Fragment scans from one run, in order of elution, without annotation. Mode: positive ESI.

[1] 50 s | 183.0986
s (40-100%): 183.0991. m (10-40%): 123.0461 136.0743 165.0548. w (0-10%): 85.0296 93.0733 95.0511 98.0660 119.0493 119.0784 124.9892 125.0576 127.0721 129.0643 132.9674 137.0566 137.0794 139.1081 141.9766 147.0435 147.1131 147.1364 153.0504 155.0674 155.1063 155.9860 156.1429 157.1367 159.9648 165.0904 165.1261 166.0551 166.0916 166.9848 167.0697 167.1016.

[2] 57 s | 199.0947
s (40-100%): 199.0920. m (10-40%): 82.0776 99.0425 123.0442 127.0434 135.0823 137.0191 139.0370 152.0404 152.1092 173.1241 180.0647 181.0850 181.1569 182.1178 183.0647 183.0996. w (0-10%): 93.0687 153.0540.

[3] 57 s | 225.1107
s (40-100%): 225.1115. m (10-40%): 197.1885 207.0796. w (0-10%): 83.8684 95.0484 101.0301 107.0844 112.0823 121.0799 121.1000 145.0827 148.9713 156.9785 161.0155 161.0532 161.1292 165.0545 166.0792 167.0670 167.1038 183.0126 183.0970 189.1268 190.0433 196.0754 206.2019 207.0588 207.1125 207.1392 207.1641 209.1561 223.0952.

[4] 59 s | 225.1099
s (40-100%): 225.1114. m (10-40%): 150.1022 209.1155 209.1593 218.1554. w (0-10%): 131.0711 149.0607 151.0748 151.0923 151.1228 161.1307 163.0734 167.0935 167.1509 191.0426 191.1417 207.0840 207.1363 223.1334.

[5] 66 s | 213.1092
s (40-100%): 213.1084. m (10-40%): 85.0982 106.0359 133.0814 133.0991 137.0790 149.0568 150.0622 150.0898 153.1166 155.0949 165.0529 168.0653 186.9286 196.0621 197.0758. w (0-10%): 105.0335 114.0879 127.1105 177.0539 179.1045 195.1194 195.9395 196.1089.

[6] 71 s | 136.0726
s (40-100%): 136.0722. m (10-40%): 118.9402. w (0-10%): 101.0976.

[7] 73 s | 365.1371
s (40-100%): 188.0704 205.0965 365.1337. m (10-40%): 117.0899 167.0705 183.0994 185.0837 206.0980 229.1337 349.2597. w (0-10%): 111.0777 125.0941 136.0729 144.0799 157.1231 170.0575 179.0902 181.0851 189.0713 192.0786 202.0882 207.0615 209.0742 210.0836 233.0786 234.0910 245.1929 249.0941 251.0147 263.7464 278.1104 303.0193 345.1753 351.2522 363.1305 363.1696.

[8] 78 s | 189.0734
s (40-100%): 144.0823 146.0598 189.0725. m (10-40%): 118.0653 125.0945 147.0630 170.0612 171.0605 173.0775. w (0-10%): 97.0420 98.1034 101.0651 107.0828 113.0605 115.0741 119.0692 125.0619 129.0597 133.0860 142.0625 143.0648 143.9205 143.9952 145.0857 147.0850 148.0631 149.0452 153.0880 154.0957 155.1064 158.1434 168.0856 171.1019 173.1239 175.0616.

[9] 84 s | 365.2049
s (40-100%): 188.0694 205.0974. m (10-40%): 146.0575 185.0814 189.0750. w (0-10%): 117.0904 132.0807 133.0820 143.1102 144.0850 145.0497 157.1272 159.1055 163.0436 167.0632 193.1449 205.0437 206.0973 207.0590 207.1002 215.1619 221.1029 222.9523 251.1234 251.1698 261.1182 263.1229 294.1342 320.2887 321.1949 345.0501 349.1329 349.2375 349.2643 350.2722 363.1998.

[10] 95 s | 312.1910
s (40-100%): 312.1911. m (10-40%): 110.0704 149.0579 248.1721 266.1831. w (0-10%): 95.0862 101.0577 119.0819 127.0779 133.0848 136.9861 156.0792 158.0771 161.0564 167.0973 179.0769 183.0915 207.1487 211.1655 217.1645 221.1606 224.0647 226.1064 238.1708 267.1897 267.2089 279.2354 293.0627 293.1088 293.2076 294.2089 295.0932 295.2201 297.2850 310.1362 310.2432.

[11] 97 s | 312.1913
s (40-100%): 312.1918. m (10-40%): 266.1883. w (0-10%): 102.0643 109.0623 110.0694 114.0943 119.0593 119.0846 127.0742 156.0695 159.0592 165.1240 175.1448 177.0060 182.0972 187.9508 191.1478 217.1558 221.0988 223.0666 228.9588 231.0531 233.0430 233.1659 239.1077 248.1786 251.1221 257.1126 267.1773 267.1989 268.1963 275.0806 293.0922 293.2196 295.1823 310.1671.

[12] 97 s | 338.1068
s (40-100%): 181.0812. m (10-40%): 102.0509 120.0794 137.0595 144.0780 151.1000 162.0629 177.0565 178.0738 183.0982 184.0975 194.1494 197.0534 206.0884 213.1100 213.1601 221.0878 239.0603 265.1649 266.1627 273.0711 275.1057 279.0671 294.1020 319.1061 319.2832 321.2418 322.1175 322.2310. w (0-10%): 121.0637 174.1261 223.0931 230.0913 261.0363 284.1235 320.2035.

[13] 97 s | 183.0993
s (40-100%): 183.1002. m (10-40%): 137.0963 165.0906. w (0-10%): 93.0676 95.0551 95.0923 99.0485 99.0877 99.1191 113.0882 119.0878 122.0697 123.0801 125.0579 138.0624 141.9542 153.0533 155.0283 155.1098 156.1341 159.9679 166.1290 167.1064 177.9766 181.0802.

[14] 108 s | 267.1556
s (40-100%): 267.1576. m (10-40%): 249.1473 251.1888. w (0-10%): 99.0460 101.0605 114.0931 123.0797 125.0916 135.0732 137.0586 141.0536 147.0686 151.0889 152.0705 157.0642 158.1105 172.1070 181.0105 185.1278 186.0994 188.0727 196.1089 207.1536 210.1239 214.1310 220.1270 221.0735 233.1521 248.0585 251.2093 252.1685 259.0466 265.1729.

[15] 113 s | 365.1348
s (40-100%): 365.1356. m (10-40%): 117.0912 153.0597 185.0821 205.0825 311.1544 349.2524. w (0-10%): 99.0770 120.0818 149.0588 157.1188 163.0381 167.0720 170.0556 175.1289 182.9603 182.9838 185.1258 186.0864 189.0703 195.0822 209.0717 223.1020 227.1116 232.0822 233.0805 251.0841 257.0382 257.0684 261.1459 267.1101 300.0846 310.1264 347.3253 363.1048 363.1567.

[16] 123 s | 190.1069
s (40-100%): 144.1031 155.1040 190.1095. m (10-40%): 75.0465 107.0866 118.0815 119.1143 125.0948 131.9768 143.1279 145.1021 153.0839 172.0992 173.1158 174.0233 175.0980 179.0066 181.0632. w (0-10%): 109.1039 111.0822 129.0681 145.0826 149.0667 154.1709 157.0823 167.0217 172.1297.

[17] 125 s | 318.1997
s (40-100%): 116.0688 200.1024 318.2024. m (10-40%): 106.0385 137.0770 148.1028 149.0544 150.0630 151.0725 173.1309 182.0564 182.0930 183.0660 185.0809 188.0657 194.0564 194.0762 195.0581 197.0816 203.0706 204.1454 209.0785 210.0866 216.1150 221.0803 224.0982 227.0914 235.0732 239.2310 263.0838 265.1404 281.1068 300.1889 301.1951 302.1737 316.2108.

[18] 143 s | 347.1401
s (40-100%): 185.0815 211.0752. m (10-40%): 293.1148 311.1272. w (0-10%): 118.0845 123.0447 125.0597 137.0598 153.0553 154.0605 159.0771 167.0702 170.0551 181.0809 186.0830 195.0960 212.0754 213.0906 225.0912 226.0972 227.0855 229.1064 235.0681 246.1441 251.1032 253.0840 257.0949 269.1177 275.1026 289.1328 311.2021 312.1417 328.2002 329.1400 329.2011 345.2123.

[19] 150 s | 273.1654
s (40-100%): 273.1673. m (10-40%): 93.0698 137.0591 165.0891 179.1032 183.1067 226.1781 239.1269 255.1214 256.1219 256.1589 257.1383. w (0-10%): 100.0853 122.0393 123.0761 132.0686 137.0955 149.0945 154.0965 160.0552 167.0989 172.1279 174.0819 178.1523 185.0454 185.0752 187.0437 193.0838 207.0995 212.0715 215.1273 230.1761 239.0799 256.1975 257.1864 266.0906.

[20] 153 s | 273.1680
s (40-100%): 273.1663. m (10-40%): 83.0518 221.1152 228.1584 239.1223 240.1328 255.1182 257.1369. w (0-10%): 97.0649 99.0427 114.0522 119.0879 123.0411 123.0867 130.1029 135.0822 155.1087 159.0586 160.0624 165.1317 166.0856 166.1254 167.1085 177.0369 177.1233 183.0991 186.0585 195.0959 197.1225 236.1347 236.1725 237.1519 237.1840 238.0451 254.0474 255.1500.

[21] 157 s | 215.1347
s (40-100%): 215.1367. w (0-10%): 95.0453 95.0935 97.0257 99.0781 101.0599 109.0999 112.0742 123.0442 126.1282 129.0720 133.0646 141.0632 153.0586 153.1879 154.1188 154.1403 155.1084 156.1387 161.0984 168.1327 170.1212 170.1514 173.0604 174.0426 179.1030 181.0853 181.1198 187.0630 191.1181 194.0750 195.1612 196.0995 196.1346 197.1189 199.1358.

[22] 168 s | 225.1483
s (40-100%): 123.0797 207.1363 209.1528. m (10-40%): 95.0553 99.0420 119.0859 121.1024 123.1155 125.0945 127.0740 137.0961 139.0518 147.0775 147.1208 149.0968 161.0911 163.1095 167.1073 167.1416 173.1357 183.1014 189.0882 189.1315 191.1434 207.0992 209.0771 209.1164. w (0-10%): 97.1000 107.0901 109.0662 115.0913 142.0552 143.1048 151.0758 153.0913 208.1455.

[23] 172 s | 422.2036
s (40-100%): 290.1613 422.2020. m (10-40%): 167.0686 249.1102 291.1612 405.1966. w (0-10%): 105.0723 107.0848 119.0865 143.1092 147.0556 151.0426 160.0600 167.1047 177.0904 179.0715 181.0862 187.0757 188.0595 191.0695 193.0937 193.1198 195.0797 199.0713 223.0902 250.1179 272.1749 274.1196 278.1788 295.0808 313.0919 331.1911 385.2119 387.1796 403.1881 407.3029.

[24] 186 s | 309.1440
s (40-100%): 309.1438. m (10-40%): 307.1504. w (0-10%): 99.0432 99.0789 103.0402 117.0921 121.0384 123.0395 123.0806 125.0947 127.1097 133.1014 139.0506 143.1006 155.0723 157.1058 175.1348 211.0867 211.1656 215.1413 219.1561 221.1619 223.1311 247.1362 251.1655 255.1382 265.1563 273.1887 275.1666 289.1420 289.1791 291.0965 291.1369 291.2006 292.1887 293.2075.

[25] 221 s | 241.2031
s (40-100%): 133.0999 241.2005. m (10-40%): 83.0529 95.0499 99.0065 99.0426 107.0869 108.0452 109.1149 121.1011 123.1199 125.0963 129.0891 131.0844 135.0778 139.0744 139.1105 141.0898 143.1089 144.1152 147.1127 149.0978 161.0984 163.1084 168.1419 177.0865 177.1654 179.1046 205.0937 206.1262 207.1520 220.0952 223.1317 223.1620 224.1407 225.1076.

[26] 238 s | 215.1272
s (40-100%): 133.0984 153.0572 169.1206 197.1232. m (10-40%): 97.0644 105.0676 113.0609 124.0818 137.0618 157.0168 181.0882 181.1608 182.1055 187.0300 188.1230 197.8733.

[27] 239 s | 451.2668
s (40-100%): 449.2534 451.2686. m (10-40%): 251.1611. w (0-10%): 153.0879 167.1033 173.1181 177.0910 179.1102 223.1349 225.1059 227.1226 228.1275 231.1218 233.1169 235.1199 245.1393 249.1496 251.1282 252.1275 267.1532 293.1269 293.1742 295.1438 335.1812 336.1857 349.1948 393.2227 397.1697 399.2507 415.1705 415.2494 417.2495 431.2295 433.2584 435.2687 448.2550.

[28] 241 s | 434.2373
s (40-100%): 181.0488 213.1104 281.1380 361.2715 377.2271 379.2813 397.2967 399.2031 417.2555. m (10-40%): 95.0844 99.0476 107.0519 109.0648 153.0885 163.0397 167.0686 189.1165 207.0675 217.1439 223.1364 226.1168 227.1285 251.1562 263.1259 279.1559 301.1713 315.0884 333.1032 333.1689 343.2596 379.2141 398.2293 415.2459 417.2181 419.2743 432.2574.

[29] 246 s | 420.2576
s (40-100%): 167.0694 181.0502 205.0852 217.0862 229.1377 243.1178 315.0901 330.1131 367.2510 383.1558 383.2075 385.2183 387.2121 401.1544 403.2328 403.2575 418.2380. m (10-40%): 99.0395 123.0768 125.0970 161.0969 168.0717 169.0838 173.0599 173.1178 181.1266 191.0683 217.1413 227.1273 257.0424 265.0842 265.1312 365.2304 402.1588 402.2298 404.2511.

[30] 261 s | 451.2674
s (40-100%): 449.2513 451.2675. m (10-40%): 433.2090. w (0-10%): 99.0426 131.0693 135.0780 153.0923 155.0649 189.0891 217.1064 217.1546 227.1267 228.1282 229.1478 247.1506 251.1237 261.1122 279.1696 291.1569 305.1796 309.1595 315.1873 335.1780 336.1928 337.2021 349.1995 351.1726 377.1892 393.2215 413.2600 416.2567 431.2446 433.2560 434.2074 434.2581 449.3016.

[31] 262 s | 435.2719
s (40-100%): 435.2709. m (10-40%): 433.2517. w (0-10%): 109.0648 123.0389 149.0956 153.0928 155.1022 165.0866 167.0674 171.0757 177.0899 189.1126 191.1001 205.1125 209.0874 217.0918 223.0937 227.1293 235.0967 245.1401 277.1393 289.1779 291.1867 328.2024 329.1673 335.1847 337.2012 347.2252 375.2101 377.2261 401.2198 417.2623 419.2299 419.2688 433.2194 433.3120.

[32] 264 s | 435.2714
s (40-100%): 433.2556 435.2686. w (0-10%): 97.0645 125.0953 131.0728 133.1001 149.0985 151.1134 167.0697 168.0697 173.0957 175.0839 175.1090 176.0415 177.0921 181.0493 191.0719 233.1085 235.0908 289.1927 291.2008 293.1345 361.2092 371.2143 377.1513 377.2318 378.2299 381.2281 383.2046 398.2244 399.2416 401.2214 415.2505 416.2460 417.2589 418.2568.

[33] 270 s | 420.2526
s (40-100%): 215.1283 227.1249 245.1378 385.2247 386.2244. m (10-40%): 107.0839 125.0960 137.0568 139.1131 151.0380 159.0996 167.0705 167.1045 173.1169 175.0811 181.0500 183.1009 189.1158 190.0629 193.0806 209.1480 211.0929 213.1140 226.0807 231.1244 330.1076 361.2388 365.2320 382.2256 383.2134 387.2346 400.2032 401.2198 403.2451 404.2639 418.2116.

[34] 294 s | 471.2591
s (40-100%): 227.1279 245.1360 453.2507. m (10-40%): 125.0941 163.1135 181.1246 189.1111 228.1311 246.1423 283.1527 415.2581 435.2750 454.2494 468.3167. w (0-10%): 95.0836 99.0775 107.0842 119.0849 133.0875 157.1244 158.1242 173.1313 209.1174 229.1426 233.0785 275.1554 284.1568 374.2102 419.2769 451.2870 455.2399 455.2646 469.1537 469.2262 469.2677 469.2923.

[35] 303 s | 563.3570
s (40-100%): 561.3419 563.3574. w (0-10%): 107.0846 190.1176 193.0799 217.1425 227.1271 243.1624 247.1366 249.1467 251.1237 316.2828 335.1786 337.1037 359.1991 363.2156 371.1472 371.2445 403.2658 419.2425 421.2557 447.2747 493.3517 505.3099 507.3656 527.2912 527.3247 527.3911 529.2989 542.3127 543.3193 543.3457 545.3649 547.3300 560.3316 560.3649.

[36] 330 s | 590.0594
s (40-100%): 124.9995 169.0252 571.0372 573.0312 575.0295. m (10-40%): 201.0074 227.1310 245.0331 245.1382 247.0575 267.0010 285.0262 289.1456 321.0418 343.0113 419.0175 495.0276 574.0359. w (0-10%): 137.0597 170.0263 189.1104 203.1065 247.0310 345.0063 364.9929 387.2354 415.2327 421.0125 440.9963 497.0281 517.0044 555.3198 555.3542 557.3305 571.3474 572.0428.

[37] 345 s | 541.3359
s (40-100%): 227.1289 353.2336 369.2278 399.2393 523.3276 541.3351. m (10-40%): 97.0992 107.0837 119.0849 125.0954 133.0975 143.1067 171.0995 173.1199 189.1090 211.1395 227.1645 228.1283 229.1474 245.1355 294.2188 351.2163 365.2288 370.2328 400.2397 471.3514 489.3725 507.3305 507.3792 509.3008 521.3449 522.3510 524.3264 524.3699 525.3577 539.3644.

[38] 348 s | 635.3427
s (40-100%): 635.3425. m (10-40%): 249.1069 337.1060 633.3584 633.4130. w (0-10%): 184.0724 189.1143 191.1052 194.1248 209.1166 223.1273 227.1232 237.1417 246.1502 250.1113 319.2213 338.1067 387.2313 391.3436 394.2292 409.2230 415.2306 416.2414 419.2353 447.2375 475.2333 491.3385 503.3010 561.3325 571.3047 583.3462 615.3343 618.3630 619.3105 632.3420 632.3848.

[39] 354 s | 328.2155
s (40-100%): 293.2090. m (10-40%): 95.0489 163.0704 231.2306 232.2330 248.2614 294.2125 295.2302 311.2145. w (0-10%): 98.9874 99.0763 99.1155 103.0385 107.0877 109.1099 149.0597 161.0971 165.1254 167.1048 173.0908 175.1283 179.1015 189.0568 189.1085 210.1195 221.1957 232.1507 235.2086 243.0543 257.1847 283.2878 291.1877 309.2295 310.2339 312.2302 326.2741.

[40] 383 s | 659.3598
s (40-100%): 365.1355 561.3967. m (10-40%): 366.1378 562.4005. w (0-10%): 107.0863 161.0943 163.0758 163.1160 173.1301 221.1376 243.0950 245.1389 265.1911 281.1863 315.0889 317.2094 319.2163 367.1451 435.3265 451.3200 452.3293 453.3040 453.3416 469.3214 483.3040 543.3845 563.3981 577.3633 641.3646 641.4232 643.3988 656.4418 657.3223 657.3719 657.4230 657.4988.

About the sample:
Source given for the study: Homo sapiens
Mass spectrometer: maXis
Preparation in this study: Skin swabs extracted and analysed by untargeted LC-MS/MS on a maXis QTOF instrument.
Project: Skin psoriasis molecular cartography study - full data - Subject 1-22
